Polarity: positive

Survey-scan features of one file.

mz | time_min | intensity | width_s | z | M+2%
333.278 | 8.01 | 2.8e4 | 3 | - | -
744.580 | 8.01 | 8.2e3 | 14 | - | -
734.566 | 8.01 | 8.0e3 | 36 | - | -
520.375 | 8.02 | 3.1e4 | 4 | 1 | -
788.611 | 8.02 | 2.8e4 | 43 | - | -
389.197 | 8.02 | 2.1e4 | 3 | - | -
377.241 | 8.02 | 1.9e4 | 3 | 1 | -
747.606 | 8.02 | 1.4e4 | 40 | - | -
760.868 | 8.02 | 1.1e4 | 13 | - | -
542.357 | 8.02 | 9.8e3 | 4 | 1 | -
772.617 | 8.02 | 8.3e3 | 51 | 1 | 75
391.194 | 8.02 | 7.3e3 | 2 | 1 | -
733.555 | 8.02 | 6.8e3 | 23 | - | -
400.304 | 8.02 | 4.2e3 | 64 | - | -
383.278 | 8.02 | 4.0e3 | 40 | - | -
763.604 | 8.02 | 3.5e3 | 48 | - | -
371.225 | 8.02 | 3.4e3 | 3 | - | -
718.572 | 8.02 | 3.3e3 | 35 | - | -
675.542 | 8.02 | 3.1e4 | 9 | 1 | 8
759.571 | 8.02 | 9.7e3 | 35 | - | -
745.594 | 8.02 | 3.6e3 | 48 | - | -
437.195 | 8.02 | 3.3e3 | 2 | 1 | -
422.302 | 8.03 | 5.1e3 | 4 | 1 | -
591.380 | 8.03 | 3.5e3 | 3 | - | -
111.020 | 8.04 | 5.2e3 | 31 | - | -
166.106 | 8.05 | 4.5e3 | 24 | - | -
354.284 | 8.06 | 5.5e3 | 50 | 1 | -
641.135 | 8.08 | 3.4e3 | 3 | 1 | 32
564.436 | 8.08 | 5.4e3 | 4 | 1 | -
354.193 | 8.09 | 7.0e3 | 2 | 1 | 37
626.394 | 8.09 | 6.2e3 | 14 | - | -
560.410 | 8.09 | 5.4e3 | 10 | 1 | 33
466.533 | 8.09 | 5.3e3 | 3 | 1 | -
883.498 | 8.09 | 3.1e3 | 17 | - | -
449.139 | 8.09 | 5.6e3 | 2 | - | -
727.363 | 8.09 | 3.0e3 | 2 | - | -
540.534 | 8.10 | 1.9e4 | 4 | 1 | -
586.420 | 8.10 | 9.5e3 | 3 | 1 | -
748.525 | 8.10 | 7.5e3 | 24 | - | -
659.373 | 8.10 | 4.4e3 | 3 | 1 | 41
517.128 | 8.10 | 4.3e3 | 2 | 1 | 40
867.542 | 8.10 | 2.7e4 | 19 | 1 | -
450.291 | 8.10 | 8.6e3 | 68 | - | -
893.559 | 8.10 | 5.9e3 | 21 | - | -
882.492 | 8.10 | 4.4e3 | 30 | - | -
218.151 | 8.12 | 3.0e3 | 55 | - | -
546.392 | 8.13 | 5.9e3 | 5 | 1 | -
568.371 | 8.13 | 4.0e3 | 4 | - | -
734.588 | 8.13 | 3.1e3 | 4 | - | -
744.576 | 8.14 | 6.9e3 | 4 | - | -
689.495 | 8.14 | 3.6e3 | 5 | 1 | -
265.253 | 8.14 | 2.0e4 | 6 | 1 | -
361.234 | 8.14 | 1.5e4 | 50 | 1 | -
339.182 | 8.14 | 1.4e4 | 6 | 1 | 33
494.317 | 8.14 | 1.0e4 | 34 | - | -
538.343 | 8.14 | 9.6e3 | 16 | 1 | -
793.555 | 8.14 | 7.8e3 | 5 | - | -
749.510 | 8.14 | 7.5e3 | 3 | - | -
824.552 | 8.14 | 7.4e3 | 10 | - | -
802.535 | 8.14 | 6.0e3 | 3 | - | -
711.405 | 8.14 | 4.0e3 | 2 | 1 | -
858.593 | 8.14 | 3.7e3 | 4 | - | -
405.261 | 8.15 | 3.5e4 | 62 | - | -
758.567 | 8.15 | 3.4e4 | 48 | - | -
581.367 | 8.15 | 3.2e4 | 14 | 1 | -
725.830 | 8.15 | 3.0e4 | 3 | 1 | 4
835.663 | 8.15 | 2.9e4 | 3 | 1 | 15
778.535 | 8.15 | 2.3e4 | 3 | 1 | -
380.209 | 8.15 | 2.0e4 | 6 | 1 | 38
740.552 | 8.15 | 1.9e4 | 3 | - | -
752.524 | 8.15 | 1.8e4 | 4 | - | -
808.873 | 8.15 | 1.7e4 | 3 | - | -
792.585 | 8.15 | 1.6e4 | 3 | - | -
876.568 | 8.15 | 1.4e4 | 8 | 1 | -
666.482 | 8.15 | 1.4e4 | 4 | 1 | 23
753.586 | 8.15 | 1.3e4 | 3 | - | -
783.217 | 8.15 | 1.3e4 | 2 | 1 | -
741.538 | 8.15 | 1.3e4 | 7 | - | -
854.562 | 8.15 | 1.1e4 | 4 | 1 | 21
184.072 | 8.15 | 1.1e4 | 59 | - | -
729.523 | 8.15 | 9.9e3 | 4 | 1 | -
818.599 | 8.15 | 9.7e3 | 4 | 1 | -
790.551 | 8.15 | 9.1e3 | 7 | - | -
301.076 | 8.15 | 9.0e3 | 13 | - | -
816.582 | 8.15 | 7.8e3 | 4 | 1 | -
437.193 | 8.15 | 7.1e3 | 9 | 1 | -
848.542 | 8.15 | 6.8e3 | 7 | 1 | -
327.226 | 8.15 | 5.4e3 | 4 | 1 | -
722.506 | 8.15 | 4.0e3 | 8 | - | -
457.399 | 8.15 | 4.0e3 | 4 | 1 | -
764.545 | 8.15 | 3.9e3 | 3 | - | -
771.500 | 8.15 | 3.8e3 | 10 | - | -
768.870 | 8.15 | 3.3e3 | 3 | - | -
283.261 | 8.15 | 3.2e3 | 5 | - | -
840.525 | 8.15 | 3.0e3 | 12 | - | -
705.586 | 8.15 | 3.0e4 | 43 | - | -
701.559 | 8.15 | 2.3e4 | 8 | 1 | -
625.391 | 8.15 | 2.1e4 | 13 | - | -
413.266 | 8.15 | 1.9e4 | 14 | 1 | -
742.546 | 8.15 | 1.3e4 | 4 | 1 | -
820.615 | 8.15 | 5.6e3 | 4 | - | -
791.544 | 8.15 | 4.8e3 | 4 | - | -
822.527 | 8.15 | 4.6e3 | 9 | - | -
337.105 | 8.15 | 4.0e3 | 31 | 1 | -
305.158 | 8.15 | 3.8e3 | 114 | - | -
613.433 | 8.15 | 3.2e3 | 6 | 1 | -
441.298 | 8.15 | 3.0e3 | 9 | - | -
750.540 | 8.16 | 6.9e3 | 16 | 1 | -
217.104 | 8.16 | 5.3e3 | 3 | - | -
709.504 | 8.17 | 6.1e3 | 9 | - | -
612.438 | 8.20 | 6.4e3 | 3 | - | -
742.535 | 8.20 | 5.4e3 | 4 | - | -
793.546 | 8.20 | 3.4e3 | 3 | - | -
681.577 | 8.20 | 5.4e3 | 3 | 1 | -
590.450 | 8.20 | 3.3e3 | 4 | 1 | -
744.591 | 8.21 | 5.1e3 | 17 | - | -
236.073 | 8.21 | 4.6e3 | 25 | - | -
651.565 | 8.22 | 6.5e3 | 3 | 1 | -
217.107 | 8.22 | 5.0e3 | 4 | - | -
284.295 | 8.23 | 2.9e4 | 4 | - | -
451.317 | 8.23 | 1.5e4 | 3 | 1 | -
220.023 | 8.24 | 4.3e3 | 33 | 1 | -
719.627 | 8.25 | 9.8e3 | 3 | 1 | 14
166.102 | 8.25 | 3.7e3 | 3 | - | -
383.204 | 8.25 | 9.0e3 | 22 | - | -
512.502 | 8.26 | 5.9e3 | 4 | 1 | -
354.285 | 8.26 | 6.0e3 | 40 | - | -
217.104 | 8.26 | 5.4e3 | 4 | - | -
236.070 | 8.26 | 4.3e3 | 3 | 1 | -
341.303 | 8.26 | 3.3e3 | 4 | - | -
199.188 | 8.27 | 6.7e3 | 179 | - | -
194.154 | 8.28 | 1.5e4 | 143 | - | -
336.324 | 8.30 | 1.7e4 | 3 | 1 | -
494.565 | 8.30 | 8.6e3 | 3 | 1 | -
706.589 | 8.31 | 8.3e3 | 32 | 1 | -
734.567 | 8.31 | 5.3e3 | 30 | 1 | -
217.104 | 8.33 | 7.0e3 | 3 | - | -
428.336 | 8.34 | 5.6e3 | 9 | - | -
472.363 | 8.35 | 5.1e3 | 27 | - | -
568.566 | 8.35 | 3.0e3 | 4 | 1 | -
247.167 | 8.35 | 5.1e3 | 38 | - | -
610.576 | 8.35 | 4.1e3 | 4 | 1 | -
516.389 | 8.36 | 3.7e3 | 11 | - | -
341.303 | 8.37 | 8.6e3 | 3 | 1 | -
312.090 | 8.37 | 3.7e3 | 4 | 1 | 23
357.137 | 8.39 | 6.7e3 | 79 | - | -
248.055 | 8.39 | 3.6e3 | 43 | - | -
633.151 | 8.39 | 5.9e3 | 3 | 1 | 40
371.100 | 8.39 | 3.0e3 | 3 | 1 | -
149.081 | 8.40 | 4.7e3 | 52 | - | -
217.107 | 8.41 | 7.7e3 | 3 | - | -
236.073 | 8.41 | 4.7e3 | 11 | - | -
229.139 | 8.42 | 7.1e3 | 5 | - | -
280.095 | 8.42 | 3.2e3 | 3 | - | -
299.140 | 8.43 | 6.1e3 | 3 | - | -
820.612 | 8.43 | 4.3e3 | 3 | 1 | 16
428.335 | 8.45 | 5.6e3 | 13 | - | -
776.586 | 8.45 | 7.2e3 | 3 | - | -
732.557 | 8.47 | 2.5e4 | 5 | 1 | -
737.515 | 8.47 | 5.6e3 | 4 | 1 | 13
147.931 | 8.47 | 3.8e3 | 31 | - | -
567.378 | 8.48 | 6.2e3 | 3 | 1 | 10
688.536 | 8.48 | 2.2e4 | 4 | 1 | 8
693.490 | 8.49 | 1.0e4 | 4 | 1 | 8
593.395 | 8.50 | 3.8e3 | 3 | 1 | -
644.509 | 8.50 | 2.8e4 | 4 | 1 | 7
649.465 | 8.50 | 1.8e4 | 4 | 1 | 7
685.435 | 8.50 | 9.6e3 | 10 | 1 | 10
217.104 | 8.50 | 7.9e3 | 4 | - | -
209.203 | 8.51 | 1.6e4 | 3 | - | -
284.297 | 8.51 | 1.3e4 | 2 | - | -
332.334 | 8.51 | 1.0e4 | 2 | - | -
312.328 | 8.51 | 7.4e3 | 1 | - | -
280.098 | 8.51 | 7.0e3 | 25 | - | -
366.374 | 8.51 | 4.6e3 | 2 | - | -
522.595 | 8.51 | 1.1e4 | 4 | 1 | 7
605.439 | 8.52 | 3.1e4 | 4 | 1 | -
600.483 | 8.52 | 2.7e4 | 4 | 1 | 7
663.454 | 8.52 | 2.1e4 | 11 | - | -
708.506 | 8.52 | 2.1e4 | 11 | 1 | 10
427.304 | 8.52 | 6.1e3 | 66 | - | -
850.551 | 8.52 | 4.0e3 | 11 | - | -
715.155 | 8.52 | 3.1e3 | 2 | 1 | 43
556.458 | 8.52 | 2.1e4 | 4 | 1 | 5
584.488 | 8.52 | 7.8e3 | 4 | 1 | 8
517.386 | 8.53 | 3.1e4 | 4 | 1 | 4
473.362 | 8.53 | 1.3e4 | 4 | 1 | -
540.463 | 8.53 | 7.9e3 | 4 | 1 | 9
512.430 | 8.53 | 7.3e3 | 4 | 1 | 9
229.142 | 8.55 | 8.1e3 | 19 | - | -
236.073 | 8.56 | 4.2e3 | 5 | - | -
147.933 | 8.56 | 3.7e3 | 8 | - | -
788.620 | 8.58 | 5.6e3 | 12 | - | -
638.604 | 8.58 | 3.2e3 | 4 | 1 | -
413.474 | 8.60 | 2.5e4 | 2 | 1 | -
149.023 | 8.60 | 1.2e4 | 4 | - | -
429.241 | 8.60 | 7.5e3 | 4 | 1 | 11
166.106 | 8.60 | 6.3e3 | 21 | - | -
121.028 | 8.60 | 3.8e3 | 4 | - | -
167.033 | 8.60 | 3.1e3 | 5 | - | -
261.133 | 8.63 | 7.0e3 | 3 | - | -
401.344 | 8.65 | 5.6e3 | 3 | 1 | -
248.055 | 8.65 | 4.0e3 | 108 | - | -
383.203 | 8.66 | 4.0e3 | 37 | - | -
830.566 | 8.66 | 1.5e4 | 5 | 1 | -
832.584 | 8.66 | 4.6e3 | 4 | 1 | -
234.040 | 8.67 | 1.8e4 | 147 | - | -
459.302 | 8.67 | 1.0e4 | 3 | 1 | -
481.284 | 8.67 | 4.6e3 | 3 | 1 | -
621.435 | 8.67 | 3.3e3 | 3 | - | -
504.360 | 8.67 | 4.1e3 | 4 | 1 | -
403.241 | 8.67 | 4.0e3 | 3 | 1 | -
804.550 | 8.68 | 3.0e4 | 13 | 1 | -
220.023 | 8.70 | 5.7e3 | 135 | - | -
229.142 | 8.72 | 7.4e3 | 3 | - | -
354.288 | 8.73 | 3.7e3 | 3 | - | -
550.628 | 8.75 | 6.8e3 | 4 | 1 | 8
166.103 | 8.75 | 5.2e3 | 3 | - | -
321.315 | 8.76 | 2.0e4 | 3 | 1 | 3
338.673 | 8.76 | 9.1e3 | 2 | - | -
303.303 | 8.76 | 3.8e3 | 3 | - | -
236.070 | 8.77 | 3.3e3 | 3 | - | -
406.262 | 8.78 | 3.4e3 | 12 | - | -
229.142 | 8.80 | 7.0e3 | 15 | - | -
312.325 | 8.84 | 1.4e4 | 4 | 1 | 3
441.297 | 8.87 | 1.0e4 | 7 | - | -
419.316 | 8.88 | 4.8e3 | 7 | 1 | -
560.500 | 8.92 | 3.3e3 | 6 | - | -
520.509 | 8.93 | 5.2e3 | 7 | 1 | 9
236.073 | 8.95 | 3.2e3 | 4 | - | -
284.297 | 9.00 | 1.5e4 | 2 | - | -
209.203 | 9.00 | 1.4e4 | 2 | - | -
332.333 | 9.00 | 8.9e3 | 2 | - | -
280.098 | 9.00 | 5.9e3 | 5 | - | -
167.995 | 9.00 | 5.3e3 | 2 | - | -
310.313 | 9.00 | 4.8e3 | 2 | - | -
316.934 | 9.00 | 4.5e3 | 3 | - | -
132.055 | 9.00 | 3.2e3 | 2 | - | -
425.215 | 9.02 | 6.7e3 | 63 | - | -
166.106 | 9.02 | 6.2e3 | 27 | - | -
217.104 | 9.02 | 1.0e4 | 7 | - | -
136.021 | 9.02 | 4.0e3 | 170 | - | -
149.931 | 9.03 | 8.4e3 | 48 | 1 | -
236.073 | 9.04 | 3.5e3 | 13 | - | -
455.314 | 9.06 | 4.4e3 | 7 | 1 | -
147.931 | 9.08 | 7.9e3 | 45 | - | -
217.104 | 9.10 | 9.2e3 | 2 | - | -
163.098 | 9.12 | 3.3e3 | 119 | - | -
270.279 | 9.13 | 3.7e3 | 5 | - | -
229.139 | 9.15 | 6.8e3 | 11 | - | -
217.104 | 9.15 | 8.4e3 | 8 | - | -
270.275 | 9.15 | 3.9e3 | 4 | - | -
413.262 | 9.19 | 4.7e3 | 7 | - | -
236.070 | 9.20 | 3.1e3 | 2 | - | -
758.568 | 9.31 | 8.2e3 | 24 | 1 | -
780.550 | 9.31 | 5.5e3 | 32 | - | -
236.073 | 9.31 | 3.4e3 | 5 | - | -
236.070 | 9.37 | 3.1e3 | 9 | 1 | -
236.073 | 9.38 | 3.6e3 | 7 | 1 | -
229.142 | 9.38 | 6.9e3 | 10 | - | -
429.374 | 9.46 | 6.7e3 | 3 | 1 | -
209.203 | 9.50 | 1.6e4 | 1 | - | -
284.298 | 9.50 | 1.4e4 | 2 | - | -
167.993 | 9.50 | 4.6e3 | 1 | - | -
310.308 | 9.50 | 3.9e3 | 2 | - | -
318.930 | 9.50 | 3.1e3 | 1 | - | -
229.142 | 9.51 | 7.9e3 | 4 | - | -
217.104 | 9.52 | 9.5e3 | 24 | - | -
236.070 | 9.53 | 3.5e3 | 5 | - | -
531.408 | 9.56 | 2.8e4 | 3 | - | -
402.348 | 9.59 | 3.7e3 | 4 | 1 | -
236.073 | 9.64 | 3.4e3 | 10 | - | -
305.154 | 9.69 | 3.0e3 | 7 | - | -
217.104 | 9.76 | 9.4e3 | 3 | - | -
229.142 | 9.80 | 7.4e3 | 4 | - | -
236.073 | 9.81 | 3.6e3 | 8 | - | -
226.948 | 9.86 | 3.8e3 | 3 | - | -
236.070 | 9.86 | 3.3e3 | 4 | - | -
416.363 | 9.89 | 1.1e4 | 5 | 1 | 5
415.358 | 9.89 | 4.7e3 | 4 | - | -
226.952 | 9.89 | 4.3e3 | 3 | - | -
236.073 | 9.89 | 3.8e3 | 2 | 1 | -
431.353 | 9.89 | 3.4e3 | 4 | 1 | -
453.331 | 9.90 | 3.3e3 | 4 | 1 | -
229.142 | 9.96 | 7.4e3 | 3 | - | -
236.070 | 9.97 | 3.5e3 | 5 | - | -
217.104 | 9.97 | 1.0e4 | 11 | - | -
216.919 | 10.00 | 2.2e4 | 2 | - | -
209.204 | 10.00 | 1.8e4 | 2 | - | -
280.099 | 10.00 | 7.0e3 | 1 | - | -
167.996 | 10.00 | 4.9e3 | 1 | - | -
316.931 | 10.00 | 4.9e3 | 1 | - | -
382.315 | 10.00 | 3.0e3 | 1 | - | -
406.263 | 10.01 | 3.2e3 | 77 | - | -
125.084 | 10.02 | 1.8e4 | 142 | - | -
279.092 | 10.02 | 1.2e4 | 47 | - | -
229.139 | 10.02 | 9.0e3 | 16 | - | -
247.167 | 10.02 | 3.3e3 | 19 | - | -
217.104 | 10.03 | 1.1e4 | 12 | - | -
236.073 | 10.05 | 4.4e3 | 9 | - | -
109.076 | 10.06 | 5.0e3 | 143 | - | -
385.345 | 10.09 | 4.3e3 | 4 | 1 | -
229.139 | 10.10 | 8.0e3 | 2 | - | -
123.091 | 10.11 | 1.1e4 | 137 | - | -
162.102 | 10.11 | 3.7e3 | 146 | - | -
245.099 | 10.14 | 3.0e3 | 36 | - | -
558.483 | 10.16 | 7.4e3 | 4 | 1 | -
518.494 | 10.16 | 4.6e3 | 4 | 1 | 10
236.073 | 10.17 | 4.3e3 | 12 | - | -
229.139 | 10.18 | 8.0e3 | 7 | - | -
429.373 | 10.22 | 3.3e4 | 4 | - | -
430.378 | 10.22 | 2.1e4 | 5 | 1 | 3
147.928 | 10.22 | 3.0e3 | 3 | - | -
229.142 | 10.23 | 8.3e3 | 5 | - | -
217.104 | 10.24 | 1.2e4 | 4 | - | -
236.070 | 10.27 | 4.2e3 | 6 | - | -
236.073 | 10.40 | 4.6e3 | 4 | - | -
217.104 | 10.41 | 1.1e4 | 7 | - | -
147.931 | 10.43 | 3.4e3 | 48 | - | -
110.071 | 10.43 | 7.1e3 | 143 | - | -
229.139 | 10.44 | 7.5e3 | 5 | - | -
236.070 | 10.45 | 4.2e3 | 5 | - | -
229.142 | 10.46 | 7.1e3 | 3 | - | -
137.107 | 10.48 | 3.8e3 | 136 | - | -
147.932 | 10.49 | 3.6e3 | 5 | - | -
164.118 | 10.49 | 3.0e3 | 137 | - | -
280.100 | 10.50 | 6.8e3 | 3 | - | -
310.312 | 10.50 | 6.0e3 | 1 | - | -
102.127 | 10.51 | 2.3e4 | 7 | 1 | -
111.091 | 10.51 | 1.3e4 | 102 | - | -
138.102 | 10.51 | 7.6e3 | 137 | - | -
150.102 | 10.51 | 6.4e3 | 139 | - | -
274.273 | 10.51 | 3.7e3 | 6 | 1 | -
97.076 | 10.53 | 5.7e3 | 103 | - | -
229.142 | 10.57 | 8.6e3 | 3 | - | -
437.192 | 10.57 | 6.9e3 | 5 | - | -
338.340 | 10.57 | 3.4e3 | 14 | - | -
301.076 | 10.58 | 5.4e3 | 3 | 1 | -
879.739 | 10.58 | 5.0e3 | 4 | 1 | 39
149.931 | 10.58 | 4.3e3 | 2 | - | -
106.059 | 10.58 | 2.2e4 | 1 | - | -
361.235 | 10.58 | 1.6e4 | 2 | - | -
359.240 | 10.58 | 1.1e4 | 2 | - | -
121.966 | 10.58 | 1.1e4 | 2 | - | -
166.107 | 10.58 | 9.6e3 | 17 | - | -
100.112 | 10.58 | 6.4e3 | 5 | - | -
185.114 | 10.58 | 6.3e3 | 146 | - | -
326.875 | 10.58 | 6.3e3 | 4 | - | -
123.963 | 10.58 | 5.1e3 | 2 | - | -
441.297 | 10.58 | 4.1e3 | 2 | - | -
425.215 | 10.58 | 4.1e3 | 2 | - | -
316.929 | 10.58 | 3.2e3 | 2 | - | -
669.416 | 10.59 | 2.0e4 | 2 | 1 | -
165.112 | 10.59 | 1.9e4 | 2 | - | -
217.104 | 10.59 | 1.1e4 | 4 | - | -
148.087 | 10.59 | 9.0e3 | 3 | - | -
713.443 | 10.59 | 8.2e3 | 2 | 1 | -
254.138 | 10.59 | 4.9e3 | 2 | - | -
204.123 | 10.59 | 3.6e3 | 6 | - | -
191.128 | 10.59 | 3.6e3 | 8 | - | -
177.112 | 10.59 | 3.5e3 | 16 | - | -
261.130 | 10.59 | 3.2e4 | 2 | 1 | -
305.157 | 10.59 | 2.8e4 | 2 | - | -
802.538 | 10.59 | 2.6e4 | 1 | - | -
874.552 | 10.59 | 2.6e4 | 1 | - | -
822.527 | 10.59 | 2.2e4 | 2 | - | -
576.409 | 10.59 | 1.1e4 | 3 | - | -
524.276 | 10.59 | 1.0e4 | 1 | - | -
163.098 | 10.59 | 8.7e3 | 2 | - | -
620.436 | 10.59 | 8.6e3 | 2 | - | -
896.546 | 10.59 | 7.7e3 | 3 | - | -
523.857 | 10.59 | 7.7e3 | 2 | - | -
189.113 | 10.59 | 6.8e3 | 3 | - | -
854.559 | 10.59 | 5.7e3 | 2 | - | -
664.465 | 10.59 | 5.7e3 | 2 | - | -
213.112 | 10.59 | 4.3e3 | 4 | - | -
432.283 | 10.59 | 4.3e3 | 4 | - | -
816.582 | 10.60 | 2.6e4 | 1 | 1 | 65
860.611 | 10.60 | 2.3e4 | 2 | 1 | 40
723.496 | 10.60 | 1.9e4 | 2 | - | -
393.211 | 10.60 | 1.4e4 | 1 | - | -
858.594 | 10.60 | 1.3e4 | 2 | 1 | -
432.168 | 10.60 | 1.3e4 | 1 | - | -
912.522 | 10.60 | 1.2e4 | 1 | - | -
309.088 | 10.60 | 1.1e4 | 2 | - | -
856.576 | 10.60 | 9.8e3 | 2 | - | -
306.891 | 10.60 | 6.1e3 | 4 | - | -
311.087 | 10.60 | 4.5e3 | 1 | - | -
721.470 | 10.60 | 4.1e3 | 2 | - | -
344.873 | 10.60 | 3.2e4 | 1 | - | -
494.809 | 10.60 | 2.2e4 | 2 | - | -
755.538 | 10.60 | 2.2e4 | 2 | - | -
474.833 | 10.60 | 2.0e4 | 1 | - | -
198.941 | 10.60 | 2.0e4 | 1 | - | -
767.549 | 10.60 | 1.7e4 | 2 | - | -
791.555 | 10.60 | 1.3e4 | 2 | - | -
786.887 | 10.60 | 1.2e4 | 1 | - | -
328.898 | 10.60 | 1.0e4 | 1 | - | -
749.521 | 10.60 | 8.8e3 | 2 | - | -
216.950 | 10.60 | 7.0e3 | 2 | - | -
